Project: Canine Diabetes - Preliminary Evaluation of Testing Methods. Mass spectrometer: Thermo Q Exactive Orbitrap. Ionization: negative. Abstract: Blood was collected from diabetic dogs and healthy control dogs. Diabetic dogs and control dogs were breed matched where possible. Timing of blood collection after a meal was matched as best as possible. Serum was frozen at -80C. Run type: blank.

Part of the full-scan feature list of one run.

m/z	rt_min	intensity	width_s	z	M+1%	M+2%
118.016	0.05	8.7e6	1	-	-	-
136.027	0.05	2.9e6	1	-	-	-
117.021	0.05	1.9e6	1	-	-	-
112.015	0.05	1.7e6	1	1	4	-
135.043	0.05	7.5e5	1	-	-	-
120.020	0.05	4.9e5	1	-	-	-
108.020	0.05	3.9e5	1	-	-	-
143.036	0.05	2.6e5	1	-	-	-
124.015	0.05	1.8e5	1	-	-	-
126.905	0.05	1.8e5	1	-	-	-
93.020	0.05	1.2e6	1	-	-	-
108.032	0.05	1.1e6	1	-	-	-
163.908	0.05	1.1e6	1	-	-	-
165.906	0.05	7.4e5	1	-	-	-
120.032	0.05	5.6e5	1	-	-	-
119.036	0.05	4.0e5	1	-	-	-
110.036	0.05	2.7e5	1	-	-	-
134.047	0.05	2.4e5	1	-	-	-
203.938	0.05	2.1e5	1	-	-	-
126.936	0.05	2.0e5	1	-	-	-
188.033	0.05	1.9e5	1	-	-	-
200.044	0.05	1.8e5	1	-	-	-
90.009	0.05	1.8e5	2	-	-	-
94.004	0.05	1.7e5	1	-	-	-
148.027	0.05	1.6e5	1	-	-	-
112.986	0.06	1.7e7	1	-	-	-
106.041	0.06	3.9e6	1	1	6	-
82.954	0.06	1.3e6	1	-	-	-
802.561	0.06	9.1e5	1	1	50	26
854.592	0.06	6.4e5	1	1	51	-
109.041	0.06	5.8e5	2	-	-	-
123.902	0.06	5.7e5	1	-	-	-
84.951	0.06	4.1e5	1	-	-	-
125.900	0.06	3.7e5	1	-	-	-
165.041	0.06	3.6e5	1	-	-	-
136.910	0.06	3.4e5	1	-	-	-
828.576	0.06	3.2e5	1	1	53	-
174.887	0.06	2.6e5	1	-	-	-
149.995	0.06	2.5e5	1	-	-	-
129.976	0.06	1.8e5	1	-	-	-
132.057	0.06	1.7e5	1	-	-	-
826.560	0.06	1.6e5	1	-	-	-
116.929	0.06	1.2e7	1	-	-	-
144.923	0.06	2.5e6	1	-	-	-
100.933	0.06	2.3e6	1	-	-	-
173.926	0.06	1.5e6	1	-	-	-
117.929	0.06	1.4e6	1	-	-	-
129.936	0.06	1.2e6	1	-	-	-
184.916	0.06	9.0e5	1	-	-	-
115.921	0.06	5.7e5	1	-	-	-
114.934	0.06	5.5e5	1	-	-	-
192.929	0.06	5.2e5	1	-	-	-
146.923	0.06	4.0e5	1	-	-	-
109.986	0.06	3.1e5	1	-	-	-
118.927	0.06	3.0e5	1	-	-	-
119.908	0.06	2.7e5	1	-	-	-
134.895	0.06	2.4e5	1	-	-	-
99.925	0.06	2.1e5	1	-	-	-
194.924	0.06	1.9e5	1	-	-	-
260.916	0.06	1.8e5	1	-	-	-
328.904	0.06	1.8e5	1	-	-	-
190.928	0.07	3.9e6	1	-	-	-
146.939	0.07	2.2e6	1	-	-	-
132.868	0.07	8.7e5	1	-	-	-
258.916	0.07	8.5e5	1	-	-	-
134.865	0.07	8.0e5	1	-	-	-
242.943	0.07	6.5e5	1	-	-	-
143.939	0.07	4.4e5	1	-	-	-
178.978	0.07	3.1e5	1	-	-	-
136.863	0.07	3.0e5	1	-	-	-
310.931	0.07	2.9e5	1	-	-	-
102.949	0.07	2.6e5	2	-	-	-
188.933	0.07	2.6e5	1	-	-	-
240.911	0.07	2.1e5	1	-	-	-
128.960	0.07	2.1e5	1	-	-	-
121.030	0.07	1.9e5	1	-	-	-
189.931	0.07	1.8e5	1	-	-	-
308.864	0.07	1.7e5	1	-	-	-
378.918	0.07	1.6e5	1	-	-	-
187.929	0.07	9.0e5	1	-	-	-
125.036	0.07	3.7e5	1	-	-	-
107.025	0.07	3.6e5	1	-	-	-
111.020	0.07	2.8e5	1	-	-	-
148.052	0.07	2.3e5	1	-	-	-
140.047	0.07	2.2e5	1	-	-	-
152.047	0.07	2.1e5	1	-	-	-
164.957	0.07	2.1e5	1	-	-	-
231.931	0.07	1.9e5	3	-	-	-
123.020	0.07	1.9e5	1	-	-	-
124.028	0.07	1.8e5	2	-	-	-
95.025	0.07	1.7e5	1	-	-	-
137.036	0.07	1.7e5	1	-	-	-
83.025	0.07	1.5e6	2	-	-	-
130.015	0.07	4.1e5	9	1	3	-
84.009	0.07	2.8e5	1	-	-	-
114.020	0.07	1.6e5	28	-	-	-
88.004	0.08	1.3e6	3	-	-	-
103.003	0.08	2.7e5	8	-	-	-
178.884	0.09	1.7e5	18	-	-	-
161.046	0.10	2.9e5	10	-	-	-
207.051	0.10	2.6e5	9	-	-	-
164.927	0.12	3.4e5	28	1	2	32
164.836	0.12	1.8e5	11	-	-	-
160.842	0.12	5.9e5	14	1	3	96
197.808	0.13	1.8e5	9	-	-	-
92.025	0.13	4.8e5	10	-	-	-
132.030	0.14	2.2e5	15	-	-	-
72.993	0.15	5.3e5	34	-	-	-
112.999	0.21	2.5e5	32	1	3	-
103.015	0.23	1.7e5	92	-	-	-
89.010	0.29	1.6e5	10	-	-	-
88.965	0.34	1.8e5	8	-	-	-
96.969	0.35	4.0e5	34	-	-	-
178.983	0.37	1.9e5	26	1	8	-
88.965	0.48	1.8e5	13	-	-	-
134.994	0.51	1.8e5	31	-	-	-
298.917	0.53	3.0e5	7	-	-	-
197.808	0.55	1.1e6	3	1	3	48
195.811	0.55	9.4e5	2	-	-	-
204.957	0.55	5.7e5	2	1	4	-
205.840	0.55	3.3e5	3	-	-	-
314.919	0.55	3.2e5	3	1	6	-
196.944	0.55	1.8e5	2	-	-	-
178.978	0.55	7.5e6	2	1	4	1
202.941	0.55	6.3e6	2	1	5	2
206.973	0.55	2.3e6	2	1	5	2
176.962	0.55	2.0e6	2	1	3	-
150.983	0.55	1.5e6	2	1	2	1
160.842	0.55	8.4e5	3	1	3	96
256.955	0.55	5.1e5	3	1	7	4
148.967	0.55	4.4e5	2	1	2	-
230.936	0.55	4.0e5	2	1	2	-
168.949	0.55	3.2e5	2	-	-	-
238.957	0.55	2.5e5	2	-	-	-
164.836	0.55	2.5e5	3	-	-	-
270.929	0.55	2.0e5	2	-	-	-
207.837	0.56	3.2e5	3	-	-	-
170.833	0.58	9.0e5	2	1	6	69
168.836	0.58	6.0e5	2	-	-	-
172.940	0.58	3.5e5	5	1	2	-
174.956	0.59	2.8e6	5	1	4	-
218.946	0.59	7.5e5	29	1	4	-
152.978	0.59	6.3e5	3	1	3	12
146.961	0.59	4.4e5	4	-	-	-
232.903	0.59	4.4e5	33	1	6	9
188.913	0.59	4.1e5	33	1	5	9
178.958	0.59	2.9e5	3	-	-	-
156.963	0.59	2.0e5	3	1	14	16
290.948	0.59	2.0e5	3	1	19	15
306.925	0.59	1.3e6	4	1	7	-
262.936	0.59	5.9e5	4	1	6	-
158.979	0.59	4.1e5	3	1	12	13
222.947	0.59	2.8e5	3	1	6	12
322.898	0.59	2.6e5	33	1	11	14
150.963	0.59	3.7e5	3	-	-	-
222.935	0.59	2.2e5	3	-	-	-
216.930	0.59	1.7e5	32	-	-	-
134.865	0.60	9.0e5	3	-	-	-
132.868	0.60	8.6e5	3	-	-	-
136.863	0.60	3.1e5	3	-	-	-
418.903	0.62	2.0e5	4	1	12	-
242.943	0.63	4.2e5	8	-	-	-
240.928	0.63	2.3e5	8	-	-	-
310.931	0.63	2.2e5	4	1	6	-
123.902	0.63	1.8e5	5	-	-	-
110.970	0.64	3.5e6	5	-	-	-
228.960	0.64	7.3e5	5	-	-	-
200.965	0.64	8.6e6	4	1	5	2
308.916	0.64	2.2e5	3	-	-	-
156.975	0.64	4.6e6	3	1	4	-
246.945	0.64	2.4e6	2	-	-	-
312.943	0.64	2.4e6	3	-	-	-
314.932	0.64	1.7e6	2	1	6	-
424.920	0.64	1.4e6	3	1	11	4
290.935	0.64	9.7e5	2	1	6	-
224.963	0.64	9.5e5	3	1	5	-
536.897	0.64	6.5e5	3	1	15	-
268.953	0.64	6.3e5	3	1	6	2
334.925	0.64	5.8e5	3	-	-	-
358.922	0.64	5.2e5	2	1	8	5
380.904	0.64	4.3e5	2	1	7	-
448.891	0.64	3.0e5	2	1	11	-
114.936	0.64	2.6e5	2	-	-	-
586.881	0.64	2.2e5	2	1	18	-
378.918	0.64	1.9e5	3	1	6	-
304.903	0.64	1.9e5	3	1	4	36
516.878	0.64	1.9e5	2	1	20	-
112.986	0.65	2.0e7	3	1	2	1
248.960	0.65	5.0e6	2	1	5	2
316.948	0.65	3.4e6	2	1	6	2
384.935	0.65	1.9e6	2	1	8	3
452.923	0.65	1.4e6	2	1	8	4
520.910	0.65	8.6e5	1	1	11	4
84.990	0.65	6.9e5	4	-	-	-
382.920	0.65	5.6e5	2	1	7	-
588.898	0.65	5.5e5	1	1	11	4
446.903	0.65	4.9e5	3	1	10	-
450.907	0.65	4.9e5	2	1	7	-
648.875	0.65	4.8e5	2	1	13	10
306.921	0.65	3.3e5	2	-	-	-
518.894	0.65	3.2e5	2	1	9	-
104.954	0.65	2.9e5	3	-	-	-
656.886	0.65	2.8e5	1	1	10	-
374.908	0.65	2.2e5	2	-	-	-
468.890	0.65	1.7e5	2	-	-	-
180.973	0.65	3.2e6	2	1	4	-
102.957	0.65	7.6e5	4	-	-	-
238.932	0.65	3.9e5	3	1	2	-
332.922	0.65	2.1e5	2	-	-	-
264.934	0.65	1.7e5	2	-	-	-
400.909	0.65	1.7e5	2	-	-	-
402.912	0.65	3.2e5	2	-	-	-
340.937	0.65	1.9e5	3	1	5	-
313.946	0.65	1.8e5	3	-	-	-
128.980	0.66	3.1e5	4	-	-	-
236.916	0.66	1.7e5	3	-	-	-
146.947	0.66	3.7e5	5	-	-	-
164.957	0.66	1.7e5	5	-	-	-
418.903	0.68	2.3e5	316	1	12	8
172.958	0.69	1.0e6	2	-	-	-
218.963	0.69	6.1e5	2	-	-	-
232.924	0.69	3.0e5	2	-	-	-
262.953	0.69	1.7e5	2	-	-	-
220.939	0.70	1.3e6	38	1	7	-
310.902	0.70	3.0e5	2	-	-	-
208.935	0.70	3.8e5	2	-	-	-
140.986	0.70	3.2e5	2	-	-	-
400.897	0.70	1.7e5	2	1	24	16
210.931	0.70	1.7e5	2	-	-	-
298.917	0.71	5.4e5	2	1	14	-
255.822	0.72	2.4e5	1	-	-	-
257.819	0.72	2.1e5	1	-	-	-
204.980	0.73	1.2e6	4	1	5	-
203.983	0.73	3.0e5	4	-	-	-
178.884	0.73	2.2e5	3	-	-	-
197.808	0.73	2.0e6	2	1	2	45
195.811	0.73	1.6e6	2	-	-	-
164.927	0.73	4.6e5	3	1	3	32
140.994	0.73	1.9e5	2	-	-	-
80.974	0.74	2.5e5	3	-	-	-
177.002	0.74	8.1e5	2	-	-	-
160.842	0.74	7.2e5	3	-	-	-
162.839	0.74	6.8e5	3	1	3	33
202.998	0.75	3.2e6	2	-	-	-
202.002	0.75	2.4e6	2	-	-	-
132.995	0.75	1.3e6	3	1	2	-
246.009	0.75	9.0e5	2	-	-	-
247.005	0.75	8.8e5	2	-	-	-
201.006	0.75	6.1e5	2	-	-	-
176.006	0.75	4.0e5	2	-	-	-
204.994	0.75	4.0e5	2	-	-	-
205.014	0.75	3.8e5	1	-	-	-
131.999	0.75	3.6e5	3	-	-	-
114.984	0.75	3.6e5	3	-	-	-
245.012	0.75	3.4e5	2	-	-	-
204.017	0.75	2.9e5	1	-	-	-
290.016	0.75	2.5e5	2	-	-	-
291.012	0.75	2.1e5	2	-	-	-
105.017	0.75	5.2e5	3	-	-	-
203.998	0.75	3.0e5	2	1	16	-
104.021	0.75	2.6e5	3	-	-	-
190.998	0.75	2.3e5	3	-	-	-
190.002	0.75	1.9e5	3	-	-	-
214.014	0.75	1.8e5	3	-	-	-
232.974	0.78	5.0e5	5	1	7	-
232.903	0.82	3.4e5	312	1	8	-
133.014	1.06	4.3e5	3	1	5	-
89.010	1.08	2.0e5	37	-	-	-
188.913	1.13	2.9e5	324	-	-	-
89.024	1.22	5.1e5	3	1	5	-
88.965	1.22	2.1e5	45	-	-	-
112.986	1.24	1.6e7	4	1	2	-
198.936	1.24	1.8e5	402	-	-	-
89.009	1.32	2.1e5	4	-	-	-
89.010	1.44	2.2e5	22	-	-	-
88.965	1.50	2.1e5	9	-	-	-
89.011	1.54	1.8e5	4	-	-	-
88.965	1.58	2.1e5	10	-	-	-
89.075	1.72	1.7e5	2	-	-	-
89.010	1.94	2.2e5	12	-	-	-
96.960	1.95	3.0e5	27	-	-	-
88.899	1.96	1.6e5	3	-	-	-
89.075	1.97	2.0e5	3	-	-	-
88.966	1.97	2.3e5	8	-	-	-
89.011	2.15	1.8e5	2	-	-	-
322.898	2.23	2.1e5	302	-	-	-
88.965	2.28	2.2e5	18	-	-	-
216.930	2.35	1.7e5	324	-	-	-
88.899	2.37	1.6e5	6	-	-	-
89.075	2.39	2.0e5	3	-	-	-
92.007	2.40	1.6e5	28	-	-	-
202.941	2.62	2.6e5	314	-	-	-
72.992	2.64	2.9e5	36	1	2	-
88.965	2.65	2.3e5	12	-	-	-
88.966	2.67	2.1e5	3	-	-	-
89.010	2.73	2.4e5	31	-	-	-
89.075	2.75	1.7e5	1	-	-	-
92.007	2.78	1.6e5	4	-	-	-
88.965	2.82	2.3e5	18	-	-	-
89.075	2.82	1.8e5	2	-	-	-
100.988	2.82	1.6e5	42	-	-	-
89.075	2.90	1.7e5	3	-	-	-
92.007	3.04	1.6e5	16	-	-	-
88.965	3.05	2.2e5	7	-	-	-
220.939	3.11	1.3e6	319	-	-	-
89.011	3.19	1.9e5	2	-	-	-
88.965	3.20	2.2e5	7	-	-	-
72.992	3.23	3.1e5	25	-	-	-
89.075	3.41	1.7e5	3	-	-	-
100.988	3.42	1.6e5	9	-	-	-
262.936	3.44	5.2e5	341	-	-	-
89.075	3.50	2.0e5	2	-	-	-
88.899	3.50	1.7e5	3	-	-	-
92.007	3.53	1.6e5	40	-	-	-
88.965	3.57	2.4e5	15	-	-	-
88.965	3.65	2.2e5	3	-	-	-
89.075	3.67	1.7e5	4	-	-	-
88.899	3.67	1.7e5	2	-	-	-
218.946	3.69	5.6e5	383	-	-	-
89.010	3.74	2.4e5	48	-	-	-
89.075	3.79	1.8e5	4	-	-	-
88.899	3.79	1.7e5	2	-	-	-
88.965	3.81	2.6e5	16	-	-	-
306.925	3.89	1.2e6	326	-	-	-
89.011	3.97	1.7e5	2	-	-	-
72.992	3.98	2.8e5	35	-	-	-
89.075	3.99	1.8e5	1	-	-	-
88.966	4.01	2.2e5	2	-	-	-
88.965	4.07	2.1e5	3	-	-	-
88.965	4.16	2.4e5	5	-	-	-
88.966	4.25	2.3e5	4	-	-	-
88.899	4.25	1.8e5	2	-	-	-
186.965	4.26	2.2e5	315	-	-	-
89.075	4.28	2.2e5	4	-	-	-
88.966	4.30	2.3e5	2	-	-	-
100.988	4.31	1.7e5	39	-	-	-
298.917	4.39	1.8e5	300	-	-	-
89.075	4.48	1.7e5	1	-	-	-
88.965	4.51	2.6e5	8	-	-	-
72.992	4.52	2.7e5	38	-	-	-
89.010	4.52	2.5e5	38	-	-	-
88.988	4.58	6.1e7	334	1	2	-
89.075	4.63	1.6e5	2	-	-	-
178.983	4.77	3.4e5	315	-	-	-
89.010	4.78	2.3e5	1	-	-	-
88.965	4.80	2.6e5	4	-	-	-
89.010	4.84	2.5e5	5	-	-	-
88.899	4.86	1.6e5	2	-	-	-
89.075	4.88	1.8e5	4	-	-	-
92.007	4.88	1.6e5	11	-	-	-
90.992	4.93	5.2e5	331	-	-	-
89.009	4.93	2.4e5	5	-	-	-
116.983	4.95	6.3e6	321	1	4	-
134.994	4.95	2.8e5	308	-	-	-
89.075	5.19	1.7e5	1	-	-	-
172.940	5.22	2.9e5	367	-	-	-
118.999	5.25	8.0e5	327	-	-	-
88.965	5.28	2.4e5	10	-	-	-
89.010	5.29	2.6e5	15	-	-	-
100.988	5.29	1.8e5	36	-	-	-
89.075	5.31	1.6e5	1	-	-	-
88.966	5.49	2.2e5	4	-	-	-
88.966	5.58	2.4e5	7	-	-	-
88.965	5.62	2.2e5	5	-	-	-
89.010	5.66	2.2e5	27	-	-	-
89.075	5.70	1.8e5	2	-	-	-
88.965	5.71	2.1e5	5	-	-	-
92.007	5.73	1.6e5	11	-	-	-
88.965	5.76	2.0e5	10	-	-	-
88.966	5.89	1.8e5	12	-	-	-
100.004	5.90	1.5e6	76	-	-	-
84.009	6.00	2.6e5	13	-	-	-
72.993	6.05	6.6e5	74	-	-	-
88.966	6.07	1.6e5	3	-	-	-
92.007	6.12	1.6e5	8	-	-	-
103.003	6.12	3.4e5	67	-	-	-
92.025	6.18	1.8e5	5	-	-	-
92.007	6.21	1.6e5	5	-	-	-
85.004	6.25	1.4e6	116	-	-	-
112.004	6.31	1.9e5	64	-	-	-
130.015	6.32	5.4e5	65	-	-	-
92.025	6.38	2.1e5	13	-	-	-
118.015	6.43	2.1e5	91	-	-	-
87.008	6.47	3.5e5	713	-	-	-
75.008	6.47	1.7e5	118	-	-	-
146.961	6.49	3.1e5	580	-	-	-
92.025	6.50	2.2e5	11	-	-	-
88.004	6.56	8.6e5	95	-	-	-
84.009	6.56	4.2e5	82	-	-	-
114.020	6.59	2.8e5	86	-	-	-
98.024	6.67	2.1e5	94	1	6	-
92.007	6.69	1.8e5	38	-	-	-
92.025	6.83	2.0e5	26	-	-	-
141.031	6.91	2.8e5	85	-	-	-
111.020	6.94	1.8e5	89	1	5	-
125.036	6.95	2.0e5	90	1	7	-
113.036	6.96	2.3e5	85	-	-	-
92.007	7.02	1.8e5	13	-	-	-
145.051	7.05	2.8e5	3	1	7	-
96.969	7.05	4.6e5	654	-	-	-
